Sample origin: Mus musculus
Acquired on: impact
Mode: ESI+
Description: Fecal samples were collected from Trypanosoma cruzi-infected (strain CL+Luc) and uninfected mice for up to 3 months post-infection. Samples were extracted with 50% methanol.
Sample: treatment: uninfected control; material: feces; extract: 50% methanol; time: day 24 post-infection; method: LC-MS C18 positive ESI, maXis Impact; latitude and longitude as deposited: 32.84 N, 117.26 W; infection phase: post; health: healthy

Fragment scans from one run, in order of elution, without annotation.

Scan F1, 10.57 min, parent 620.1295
117.0957	58
380.2480	62
389.2525	93
409.2691	73
438.2888	75
447.2926	100
467.3087	57
496.3312	46
505.3359	83
563.3768	45

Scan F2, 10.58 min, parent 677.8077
117.0958	75
389.2525	79
395.2523	70
424.2750	71
447.2946	100
453.2947	86
482.3167	71
505.3347	89
563.3763	71
621.4196	88

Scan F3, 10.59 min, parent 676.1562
117.0954	100
175.1373	70
389.2545	78
419.2639	82
424.2739	72
447.2953	100
453.2957	75
505.3351	85
563.3786	80
621.4199	96

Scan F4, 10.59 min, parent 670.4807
117.0956	100
175.1372	77
389.2520	72
419.2635	66
447.2939	99
453.2965	64
482.3148	57
505.3354	82
563.3784	56
621.4175	66

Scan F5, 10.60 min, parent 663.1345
117.0960	87
175.1363	61
389.2519	88
431.2808	76
433.2788	71
447.2953	100
505.3327	72
563.3752	68
607.4038	61
621.4199	79

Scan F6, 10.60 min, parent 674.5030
117.0957	74
389.2530	73
419.2635	71
438.2887	62
447.2937	100
453.2937	63
505.3366	87
563.3769	61
621.4189	73
651.4279	69

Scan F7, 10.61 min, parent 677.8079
117.0957	90
389.2534	79
409.2699	70
419.2640	74
447.2957	100
453.2960	74
505.3367	83
563.3774	75
621.4196	81
651.4297	69

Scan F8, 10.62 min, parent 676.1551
117.0959	78
175.1376	69
389.2534	70
419.2652	61
424.2745	61
447.2943	100
505.3370	74
563.3796	66
621.4196	72
651.4317	64

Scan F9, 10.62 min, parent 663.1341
117.0959	84
175.1369	77
389.2536	74
431.2834	73
433.2798	78
447.2952	100
460.3060	88
505.3355	76
563.3784	76
621.4200	73

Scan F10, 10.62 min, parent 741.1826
99.0858	63
117.0956	99
175.1373	72
447.2932	86
461.2894	74
490.3140	100
505.3363	88
621.4205	74
679.4631	63
737.5026	71

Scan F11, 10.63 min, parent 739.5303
117.0956	72
157.1262	42
175.1379	59
389.2523	43
447.2950	50
621.4181	41
735.8268	97
736.1624	100
736.4981	82
737.5021	47

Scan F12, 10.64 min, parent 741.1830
117.0963	100
175.1380	70
389.2541	70
432.2746	76
447.2960	79
461.2945	84
505.3355	78
563.3807	80
679.4659	70
737.5034	69

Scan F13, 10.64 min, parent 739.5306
117.0963	65
175.1377	65
447.2969	58
490.3156	51
505.3400	61
621.4210	56
735.8274	87
736.1613	100
736.4984	83
737.5042	55

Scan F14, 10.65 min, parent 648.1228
117.0964	60
175.1368	44
389.2545	77
409.2712	60
438.2935	61
447.2955	100
467.3124	64
505.3360	71
563.3793	67
621.4213	77

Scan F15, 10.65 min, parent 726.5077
99.0862	66
117.0962	100
175.1371	66
389.2555	62
447.2960	74
468.3002	68
505.3362	62
563.3817	64
679.4656	66
709.4742	55

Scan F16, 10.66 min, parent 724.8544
117.0958	73
175.1379	55
439.2823	51
447.2938	55
497.3224	48
679.4606	52
721.1541	56
721.4852	100
721.8185	90
722.1557	51

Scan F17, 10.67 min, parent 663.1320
389.2538	80
409.2706	68
431.2830	78
433.2800	67
438.2927	67
447.2950	100
460.3046	72
489.3251	66
505.3357	85
621.4210	80

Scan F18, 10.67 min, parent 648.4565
117.0966	45
380.2497	54
389.2543	74
409.2703	64
438.2909	59
447.2954	100
467.3125	62
505.3367	75
563.3796	68
621.4224	76

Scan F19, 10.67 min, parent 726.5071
117.0960	98
175.1375	84
389.2546	99
439.2815	96
447.2948	100
468.3036	94
497.3250	92
505.3369	84
526.3442	89
563.3789	87

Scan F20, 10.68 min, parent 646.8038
117.0958	50
380.2495	44
389.2543	73
409.2715	62
438.2906	63
447.2963	100
496.3335	49
505.3363	78
563.3787	73
621.4206	81

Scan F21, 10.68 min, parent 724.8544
117.0956	86
175.1370	70
447.2952	66
497.3251	58
563.3776	61
621.4206	56
679.4625	67
721.1534	72
721.4881	100
721.8207	82

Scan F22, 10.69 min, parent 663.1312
117.0957	74
389.2525	78
431.2830	82
433.2788	73
447.2950	100
460.3048	77
505.3355	76
563.3781	81
607.4045	75
621.4212	80

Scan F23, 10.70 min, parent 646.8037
117.0961	47
380.2483	48
389.2534	79
409.2711	66
438.2912	54
447.2950	100
467.3136	56
505.3383	97
563.3790	78
621.4198	86

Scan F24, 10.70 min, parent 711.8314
117.0959	97
175.1372	68
389.2528	82
417.2684	73
446.2874	88
447.2963	100
475.3100	80
505.3362	81
621.4195	75
695.4576	74

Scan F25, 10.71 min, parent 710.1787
117.0960	100
175.1374	68
389.2529	67
447.2951	78
505.3358	83
563.3753	72
621.4211	74
679.4630	68
706.8113	75
707.1467	77

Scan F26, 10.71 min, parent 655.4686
117.0964	100
175.1376	63
389.2538	79
409.2695	71
433.2787	80
438.2919	67
447.2948	100
491.3215	74
563.3754	58
653.4301	59

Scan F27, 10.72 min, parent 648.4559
380.2486	52
389.2539	78
409.2701	69
438.2901	77
447.2946	100
467.3115	69
496.3323	52
505.3365	82
563.3779	82
621.4196	85

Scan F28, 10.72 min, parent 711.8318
117.0954	97
175.1371	87
389.2543	81
417.2666	86
446.2890	81
447.2962	100
505.3370	94
563.3771	75
621.4211	83
679.4597	91

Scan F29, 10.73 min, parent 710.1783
117.0961	100
175.1371	72
446.2878	83
447.2946	95
475.3091	72
505.3368	81
563.3770	70
621.4179	72
679.4609	73
707.1418	68

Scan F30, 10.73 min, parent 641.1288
117.0958	74
380.2497	46
389.2542	74
409.2700	52
438.2912	69
447.2952	100
467.3113	50
505.3366	75
563.3772	65
621.4194	53

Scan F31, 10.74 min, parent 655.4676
117.0957	100
175.1376	76
389.2517	88
431.2817	58
438.2904	66
447.2958	98
491.3230	77
505.3344	77
621.4197	66
653.4390	65

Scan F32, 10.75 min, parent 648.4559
380.2485	47
389.2532	75
409.2701	62
438.2911	67
447.2947	100
467.3119	64
496.3317	53
505.3362	81
563.3779	74
621.4194	89

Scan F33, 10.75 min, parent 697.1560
117.0962	97
389.2527	81
395.2544	71
424.2726	80
447.2944	100
453.2971	88
482.3183	84
511.3380	74
621.4193	81
679.4599	89

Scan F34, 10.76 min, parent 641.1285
117.0960	58
380.2492	49
389.2524	73
409.2701	61
438.2897	66
447.2958	100
467.3109	54
505.3351	78
563.3775	60
621.4192	51

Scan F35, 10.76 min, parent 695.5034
117.0965	100
175.1383	84
419.2643	86
447.2940	96
453.2978	88
477.3067	79
505.3378	85
621.4214	84
679.4637	86
692.4725	83

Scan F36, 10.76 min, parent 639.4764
117.0956	64
380.2491	65
389.2535	69
409.2697	82
438.2921	85
447.2946	100
467.3124	68
496.3320	48
505.3366	71
563.3776	46

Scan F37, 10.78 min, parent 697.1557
395.2543	69
409.2714	72
424.2766	78
447.2946	100
453.2951	91
482.3172	89
505.3377	79
563.3781	69
621.4194	75
679.4628	82

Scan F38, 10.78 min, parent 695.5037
117.0957	100
175.1367	71
409.2688	69
447.2935	90
505.3374	79
511.3405	86
563.3773	76
621.4170	76
651.4310	78
679.4604	92

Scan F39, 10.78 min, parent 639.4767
117.0964	55
380.2489	55
389.2541	78
409.2706	57
438.2902	73
447.2960	100
467.3118	64
496.3330	55
505.3349	59
563.3776	50

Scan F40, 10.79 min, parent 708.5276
117.0956	76
389.2524	51
447.2935	76
475.3096	51
504.3283	54
505.3363	56
679.4593	64
706.1401	94
706.4769	100
706.8099	70

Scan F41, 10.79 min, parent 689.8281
117.0957	100
175.1382	67
233.1793	53
389.2530	62
419.2652	58
424.2765	52
447.2953	73
453.2963	57
477.3059	53
505.3341	57

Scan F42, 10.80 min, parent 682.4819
117.0954	100
389.2523	76
409.2714	70
438.2901	64
447.2944	82
505.3360	69
563.3793	65
621.4213	70
678.9483	94
679.4564	85

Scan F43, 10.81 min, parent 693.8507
117.0958	80
175.1368	63
389.2522	70
419.2649	69
438.2906	67
447.2941	100
453.2964	67
505.3327	73
621.4206	64
679.4619	65

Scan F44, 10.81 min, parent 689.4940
117.0959	100
157.1264	64
175.1377	77
419.2648	68
424.2763	64
447.2944	77
453.2952	64
477.3038	58
482.3149	70
505.3364	68

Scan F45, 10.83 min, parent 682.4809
117.0957	87
389.2545	79
409.2703	84
433.2782	81
447.2954	100
460.3017	75
489.3228	83
563.3793	76
621.4188	83
679.4619	86

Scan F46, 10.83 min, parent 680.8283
117.0959	85
433.2805	75
447.2946	99
460.3057	72
505.3359	84
563.3788	71
677.4578	80
677.7120	97
677.7977	72
678.7007	100

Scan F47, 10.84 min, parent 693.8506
117.0958	100
389.2526	76
409.2700	80
419.2637	88
447.2939	98
453.2973	75
482.3155	100
505.3345	85
621.4199	77
679.4625	87

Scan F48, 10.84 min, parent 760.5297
117.0962	100
133.0916	58
175.1375	73
432.2742	65
447.2961	66
461.2919	77
505.3389	66
519.3326	64
548.3557	67
548.8579	59

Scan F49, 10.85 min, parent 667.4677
389.2531	54
409.2697	51
438.2892	53
447.2935	80
496.3320	51
505.3374	54
621.4212	64
648.1108	100
648.4431	87
648.7803	54

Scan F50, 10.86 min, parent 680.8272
117.0965	80
431.2840	72
433.2798	71
447.2949	100
460.3031	74
491.3209	70
505.3382	78
563.3778	79
621.4209	76
665.4492	79

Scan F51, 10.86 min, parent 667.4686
380.2491	74
389.2527	85
409.2688	83
438.2914	88
447.2964	100
467.3130	77
505.3375	99
621.4230	84
648.1120	86
648.4454	84

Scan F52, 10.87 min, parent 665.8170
409.2694	31
447.2955	51
496.3322	33
505.3374	39
563.3796	34
621.4200	41
662.7854	97
663.1200	100
663.4550	69
663.7896	30

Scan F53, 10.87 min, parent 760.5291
117.0955	3
175.1375	3
432.2722	3
447.2956	4
461.2943	3
490.3153	3
577.3787	3
679.4625	3
737.5039	3
760.5181	100

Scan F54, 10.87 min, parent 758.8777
117.0966	78
157.1275	78
175.1381	97
505.3348	58
548.3574	56
679.4597	57
737.5079	78
755.1766	100
755.5065	83
755.8465	62

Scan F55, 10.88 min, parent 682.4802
117.0962	79
389.2530	80
431.2835	88
438.2900	80
447.2953	93
460.3042	79
489.3238	80
505.3354	84
621.4194	79
679.4610	100

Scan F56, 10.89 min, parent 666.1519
389.2538	70
409.2707	63
438.2918	72
447.2949	100
467.3139	56
505.3375	82
563.3796	62
621.4211	85
662.7861	58
663.1205	93

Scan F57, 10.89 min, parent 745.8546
117.0959	100
175.1375	93
439.2789	75
447.2964	89
468.3020	76
497.3240	95
526.3422	75
563.3772	74
621.4223	74
737.5049	72

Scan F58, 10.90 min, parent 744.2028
117.0960	95
175.1367	93
447.2968	61
505.3375	70
679.4657	63
737.5048	70
740.5016	93
740.8340	100
741.1661	85
741.5021	67

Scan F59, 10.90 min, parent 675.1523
117.0958	100
175.1379	54
389.2547	68
431.2845	66
433.2794	71
438.2924	50
447.2960	76
467.3120	49
491.3206	52
505.3369	63

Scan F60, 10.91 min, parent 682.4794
389.2552	85
402.2615	86
431.2820	78
433.2798	77
438.2909	85
447.2957	95
489.3243	75
621.4203	83
665.4467	77
679.4601	100

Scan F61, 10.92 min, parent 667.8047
117.0960	57
389.2537	82
409.2699	70
438.2905	79
447.2944	100
467.3120	81
496.3315	69
505.3372	81
563.3777	70
621.4188	75

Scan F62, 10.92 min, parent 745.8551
117.0963	80
410.2589	85
447.2940	89
468.3010	81
497.3244	100
505.3359	72
526.3458	74
621.4196	72
679.4589	68
737.5057	87

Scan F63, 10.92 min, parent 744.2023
117.0952	100
447.2968	71
468.3039	71
505.3365	67
563.3787	66
679.4611	96
737.5031	78
740.4989	85
740.8342	99
741.1678	69

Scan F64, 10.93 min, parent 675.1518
117.0956	100
175.1375	68
389.2526	65
402.2611	62
433.2813	76
447.2944	79
460.3035	55
489.3235	64
505.3369	73
563.3755	61

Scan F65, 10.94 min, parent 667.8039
380.2491	58
389.2540	70
409.2696	77
438.2910	75
447.2949	100
467.3107	75
496.3316	61
505.3368	81
563.3781	80
621.4198	79

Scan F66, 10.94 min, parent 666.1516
380.2493	51
389.2536	76
409.2703	62
438.2905	66
447.2949	100
467.3108	64
496.3326	52
505.3365	80
563.3777	81
621.4196	77

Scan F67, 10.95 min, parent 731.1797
117.0959	96
389.2543	82
409.2710	89
446.2869	93
447.2951	100
467.3126	84
475.3102	86
504.3289	93
505.3363	82
679.4592	77

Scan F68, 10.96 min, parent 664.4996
380.2493	54
389.2532	73
409.2700	80
438.2908	81
447.2947	100
467.3122	67
496.3329	56
505.3367	72
563.3784	71
621.4199	90

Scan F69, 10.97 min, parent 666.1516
117.0958	52
389.2533	75
409.2701	64
438.2905	67
447.2948	100
467.3114	63
496.3336	53
505.3367	80
563.3785	79
621.4200	88

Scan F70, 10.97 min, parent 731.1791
117.0958	90
389.2532	83
446.2889	80
447.2983	100
467.3116	77
475.3079	77
504.3293	99
505.3365	85
621.4180	92
679.4610	90

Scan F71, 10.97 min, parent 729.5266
117.0959	100
175.1373	70
389.2511	72
417.2672	71
446.2887	71
447.2950	81
475.3090	72
504.3293	70
505.3363	74
621.4197	84

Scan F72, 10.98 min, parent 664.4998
380.2491	55
389.2541	74
409.2702	75
438.2906	81
447.2954	100
467.3119	74
496.3321	52
505.3362	78
563.3781	78
621.4190	89

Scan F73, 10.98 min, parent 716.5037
117.0958	86
424.2761	100
453.2957	87
467.3125	80
482.3169	73
505.3339	72
667.7909	72
679.4662	75
709.4720	77
714.4855	70

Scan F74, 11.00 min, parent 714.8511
117.0957	76
409.2721	78
438.2902	75
447.2960	94
453.2977	81
621.4188	75
667.4597	74
667.7941	100
709.4675	73
711.8217	82

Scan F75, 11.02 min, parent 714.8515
117.0962	80
424.2757	67
438.2917	62
447.2955	100
453.2976	92
482.3153	68
621.4207	71
667.7919	63
679.4609	62
709.4734	67

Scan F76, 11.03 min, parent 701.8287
117.0958	74
402.2630	57
431.2807	55
447.2956	54
460.3045	66
518.3445	57
679.4608	51
682.1320	100
682.4683	89
682.8041	60

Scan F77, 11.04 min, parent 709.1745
117.0961	100
175.1368	85
233.1793	68
389.2522	69
447.2956	90
453.2974	66
467.3129	74
511.3369	64
667.4580	67
667.7927	87

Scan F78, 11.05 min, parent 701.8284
117.0955	89
175.1371	82
431.2825	95
447.2970	85
467.3119	100
496.3340	80
505.3372	89
679.4613	87
682.1367	80
682.4656	89

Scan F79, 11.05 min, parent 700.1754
117.0956	54
175.1371	53
409.2729	47
438.2914	44
447.2957	51
460.3035	57
505.3368	53
696.8124	63
697.1415	100
697.4825	60

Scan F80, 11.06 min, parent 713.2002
389.2549	81
409.2696	81
424.2766	93
438.2914	88
447.2949	95
453.2971	100
482.3185	85
505.3372	78
511.3373	81
679.4612	98

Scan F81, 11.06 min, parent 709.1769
117.0961	100
175.1370	77
233.1791	67
409.2698	67
419.2645	60
424.2762	78
447.2944	97
453.2976	73
477.3069	71
505.3379	64

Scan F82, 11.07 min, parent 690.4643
667.4594	52
667.7930	62
668.1261	47
668.4619	17
668.7953	8
686.8049	52
687.1403	100
687.4749	75
687.8086	37
688.1447	14

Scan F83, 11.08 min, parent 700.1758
117.0959	100
389.2519	65
431.2818	72
433.2789	60
438.2911	71
447.2954	80
460.3027	74
467.3118	68
621.4212	60
679.4633	81

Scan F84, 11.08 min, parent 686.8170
389.2547	33
409.2678	34
447.2953	41
505.3358	31
621.4220	30
667.4586	100
667.7916	92
668.1275	67
668.4578	29
679.4620	34

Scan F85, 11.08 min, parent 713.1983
117.0965	80
395.2533	81
409.2700	82
424.2746	84
447.2932	82
453.2967	100
482.3178	96
540.3602	83
621.4194	79
679.4601	88

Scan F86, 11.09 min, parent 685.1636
438.2910	14
447.2978	15
679.4602	16
681.9549	17
682.1335	68
682.2039	28
682.4655	100
682.7039	15
682.8052	59
683.1365	33

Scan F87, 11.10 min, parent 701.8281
117.0958	100
389.2546	84
402.2622	83
431.2819	96
433.2802	81
438.2900	88
447.2938	84
460.3043	83
489.3239	91
679.4604	87

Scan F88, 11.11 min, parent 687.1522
380.2468	62
389.2525	76
409.2700	83
438.2907	100
447.2934	76
467.3137	90
505.3369	78
563.3783	83
621.4236	77
679.4614	96

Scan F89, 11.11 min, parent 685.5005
438.2909	32
447.2953	35
505.3397	33
621.4208	25
679.4614	32
682.1345	49
682.2030	27
682.4662	100
682.8013	55
683.1365	27

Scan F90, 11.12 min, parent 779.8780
117.0956	89
233.1765	66
432.2746	100
461.2955	65
467.3103	84
490.3155	62
505.3339	63
519.3383	71
525.3544	72
737.4951	71

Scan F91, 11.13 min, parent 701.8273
117.0957	75
402.2605	74
409.2700	76
431.2811	70
438.2906	82
447.2958	100
460.3044	83
489.3226	86
505.3367	73
679.4592	79

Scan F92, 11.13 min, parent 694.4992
117.0951	100
175.1364	75
389.2510	58
431.2798	56
447.2927	81
491.3191	70
505.3324	55
563.3788	58
692.2221	61
692.4681	95

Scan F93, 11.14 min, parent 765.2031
99.0867	65
117.0963	87
175.1361	64
409.2712	84
439.2826	86
447.2926	60
467.3147	64
468.2998	100
563.3704	60
679.4579	65

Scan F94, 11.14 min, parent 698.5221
117.0958	58
389.2535	58
431.2832	69
433.2792	60
438.2887	65
447.2935	74
460.3053	62
489.3241	62
679.4631	65
696.7120	100

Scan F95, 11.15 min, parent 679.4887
117.0955	78
175.1360	58
389.2532	67
409.2693	71
438.2885	79
447.2938	100
467.3101	60
505.3352	76
563.3757	65
621.4174	60

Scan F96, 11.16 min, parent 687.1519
389.2527	84
409.2688	92
438.2893	100
447.2934	99
467.3109	100
496.3309	74
505.3362	85
563.3771	84
621.4182	88
679.4598	96

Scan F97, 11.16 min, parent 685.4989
117.0953	63
389.2537	75
409.2678	83
438.2889	76
447.2941	100
467.3111	88
505.3358	94
563.3781	81
621.4192	80
679.4596	97

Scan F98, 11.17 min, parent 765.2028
117.0953	82
409.2700	88
438.2905	67
439.2807	100
447.2962	69
468.3017	87
497.3203	63
526.3417	68
679.4554	62
737.5007	77

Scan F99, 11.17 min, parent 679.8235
117.0958	57
389.2528	68
409.2698	87
438.2908	77
447.2932	100
467.3105	74
496.3325	62
505.3358	70
563.3760	63
621.4202	63

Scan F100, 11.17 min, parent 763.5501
117.0954	82
157.1266	82
175.1363	67
389.2518	65
439.2802	66
467.3101	80
468.2987	77
497.3213	100
526.3411	71
563.3809	67

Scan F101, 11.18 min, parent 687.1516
389.2541	66
409.2705	86
438.2917	97
447.2957	100
467.3124	90
496.3333	79
505.3373	80
563.3781	65
621.4193	85
679.4628	86

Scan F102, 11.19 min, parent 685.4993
380.2498	59
389.2542	76
409.2708	73
438.2906	77
447.2950	100
467.3117	65
505.3375	74
563.3796	69
621.4199	62
679.4611	81

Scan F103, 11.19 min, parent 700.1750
431.2828	92
433.2812	75
447.2955	100
460.3040	83
467.3108	74
505.3380	75
621.4210	74
679.4630	76
696.7147	100
696.9644	76

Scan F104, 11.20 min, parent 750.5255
417.2702	3
438.2929	2
446.2880	3
475.3112	3
505.3345	3
679.4595	2
701.4793	3
701.8174	2
737.5037	3
750.5148	100

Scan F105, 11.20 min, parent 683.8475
389.2528	72
409.2703	86
438.2917	89
447.2953	100
467.3120	82
496.3336	70
505.3375	78
563.3786	70
621.4201	77
679.4618	97

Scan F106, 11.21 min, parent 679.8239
117.0958	94
389.2531	89
409.2697	84
438.2886	89
447.2945	100
467.3126	92
496.3317	64
505.3383	84
563.3770	66
621.4188	68

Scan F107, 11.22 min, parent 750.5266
117.0957	82
409.2697	76
438.2902	69
446.2872	100
447.2914	83
475.3077	80
504.3285	84
533.3475	67
621.4174	64
679.4643	75

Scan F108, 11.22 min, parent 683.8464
389.2534	82
409.2696	81
438.2905	91
447.2945	100
467.3094	92
496.3315	75
505.3365	84
563.3780	71
621.4186	76
679.4613	96

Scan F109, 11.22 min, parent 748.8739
117.0961	80
157.1259	77
175.1380	100
388.2457	86
417.2661	81
438.2895	90
446.2850	77
447.2926	85
563.3801	82
679.4630	77

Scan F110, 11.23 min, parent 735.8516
117.0962	64
424.2784	61
438.2924	78
447.2929	62
453.2958	57
482.3174	60
621.4193	63
686.8007	62
687.1370	100
687.4766	68

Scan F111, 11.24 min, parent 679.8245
117.0957	71
389.2533	81
409.2695	74
438.2906	88
447.2949	100
467.3100	77
496.3323	58
505.3355	95
563.3767	67
621.4183	63

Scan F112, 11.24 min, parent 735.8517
117.0956	61
395.2552	57
424.2733	56
453.2936	68
467.3088	59
482.3187	71
511.3351	54
686.8052	57
687.1390	100
687.4768	74

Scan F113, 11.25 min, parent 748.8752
117.0958	95
389.2530	76
409.2686	78
447.2936	100
475.3033	79
504.3313	83
505.3357	75
563.3802	76
679.4634	81
737.5051	92

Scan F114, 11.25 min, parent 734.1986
117.0954	73
447.2978	56
467.3098	53
505.3348	55
679.4579	52
686.8060	90
687.1409	100
687.4725	68
709.4692	54
731.1671	64

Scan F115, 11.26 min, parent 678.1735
380.2496	76
389.2534	79
409.2704	87
438.2910	100
447.2944	93
467.3123	96
496.3325	69
505.3375	64
674.6990	65
674.9513	78

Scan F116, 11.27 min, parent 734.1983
117.0964	76
447.2947	53
453.2975	75
540.3600	58
651.4318	51
679.4612	53
686.8035	90
687.1398	100
687.4714	57
709.4697	55

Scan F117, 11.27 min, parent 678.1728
117.0960	68
380.2488	65
409.2694	96
438.2911	87
447.2949	88
467.3119	88
496.3335	69
505.3368	59
674.6989	100
674.9504	80

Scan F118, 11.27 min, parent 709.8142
686.8041	84
687.1385	100
687.4726	64
687.8083	32
706.1527	21
706.4841	26
706.8196	20
707.1522	11
707.4749	10
707.7253	12
